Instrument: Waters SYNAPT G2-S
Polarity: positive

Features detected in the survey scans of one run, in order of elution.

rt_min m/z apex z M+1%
7.92 448.252 7.2e2 1 32
7.94 446.262 1.4e3 - -
7.94 448.248 7.6e2 - -
7.96 492.269 8.0e2 - -
7.99 491.271 2.1e3 - -
8.04 448.250 7.2e2 - -
8.18 448.249 8.8e2 - -
8.23 447.266 5.5e2 - -
8.23 291.133 1.6e3 - -
8.27 492.274 1.1e3 1 18
8.34 446.262 1.6e3 - -
8.34 229.046 5.3e2 - -
8.34 463.240 5.3e2 - -
8.36 477.256 7.0e2 - -
8.38 492.278 6.7e2 - -
8.45 492.274 8.7e2 - -
8.56 147.011 5.2e2 - -
8.57 258.113 5.5e2 - -
8.66 477.256 8.1e2 - -
8.69 491.271 2.9e3 - -
8.72 477.255 5.9e2 - -
8.74 448.245 7.3e2 - -
8.75 448.249 1.0e3 1 19
8.78 492.274 9.4e2 - -
8.78 477.258 6.4e2 - -
8.80 477.252 7.2e2 1 31
8.82 447.246 3.6e3 - -
8.88 291.134 6.0e2 1 30
8.97 446.262 1.6e3 - -
8.98 477.256 7.9e2 - -
8.99 463.239 5.2e2 - -
9.03 331.208 5.8e2 - -
9.31 331.209 5.4e2 2 59
9.31 558.314 5.2e2 - -
9.34 446.261 1.5e3 1 29
9.34 448.248 7.3e2 1 28
9.36 291.134 6.0e2 - -
9.40 492.274 8.9e2 - -
9.43 463.240 5.7e2 - -
9.46 492.273 8.4e2 - -
